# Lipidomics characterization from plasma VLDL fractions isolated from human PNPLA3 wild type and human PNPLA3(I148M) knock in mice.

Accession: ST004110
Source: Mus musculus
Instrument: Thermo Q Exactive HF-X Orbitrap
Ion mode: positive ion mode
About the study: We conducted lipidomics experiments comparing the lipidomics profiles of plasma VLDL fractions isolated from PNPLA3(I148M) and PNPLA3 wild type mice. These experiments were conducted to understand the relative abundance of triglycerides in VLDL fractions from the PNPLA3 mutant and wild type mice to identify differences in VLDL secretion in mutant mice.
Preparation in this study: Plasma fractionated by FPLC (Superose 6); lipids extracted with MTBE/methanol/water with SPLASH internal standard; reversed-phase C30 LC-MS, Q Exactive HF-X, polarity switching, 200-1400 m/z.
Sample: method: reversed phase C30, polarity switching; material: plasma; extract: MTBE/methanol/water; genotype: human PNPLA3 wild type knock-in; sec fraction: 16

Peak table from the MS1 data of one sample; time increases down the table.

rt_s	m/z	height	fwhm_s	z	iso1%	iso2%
399	406.3292	4.1e5	115	-	-	-
399	384.3471	3.4e5	116	-	-	-
399	645.4983	1.8e5	105	-	-	-
399	733.5505	1.2e5	55	-	-	-
399	231.1201	1.0e5	106	-	-	-
400	791.5924	1.4e5	64	-	-	-
401	732.5473	2.5e5	264	-	-	-
405	644.4949	4.9e5	297	-	-	-
405	820.5995	1.1e5	45	-	-	-
406	585.4772	2.7e5	196	1	26	-
406	673.5294	1.9e5	89	-	-	-
406	717.5561	1.5e5	80	-	-	-
407	513.4196	2.0e5	257	-	-	-
407	392.3734	1.1e5	7	-	-	-
408	227.2117	1.0e5	38	-	-	-
409	279.1583	1.5e5	26	-	-	-
409	452.3582	1.4e5	363	-	-	-
409	294.9389	1.1e5	27	-	-	-
409	258.1561	9.9e4	107	-	-	-
410	454.2927	4.8e5	15	1	37	-
410	479.3482	2.6e5	9	1	34	-
410	760.5783	2.3e5	70	-	-	-
410	776.5735	1.5e5	259	-	-	-
410	435.3220	1.3e5	9	-	-	-
411	436.3419	3.0e5	9	1	34	-
411	429.2401	2.5e5	7	-	-	-
411	803.5440	2.0e5	7	-	-	-
411	453.3981	1.9e5	193	-	-	-
411	529.3253	1.6e5	17	-	-	-
411	834.6158	1.4e5	66	-	-	-
411	450.3578	1.2e5	13	-	-	-
412	615.4877	3.8e5	127	-	-	-
412	381.3404	1.3e5	122	-	-	-
412	528.4380	1.1e5	73	-	-	-
413	746.5628	4.4e5	230	-	-	-
413	790.5895	2.5e5	70	-	-	-
413	629.5033	2.3e5	200	-	-	-
413	601.4719	2.0e5	270	-	-	-
414	483.4088	4.1e5	163	-	-	-
414	688.5211	3.6e5	264	1	44	-
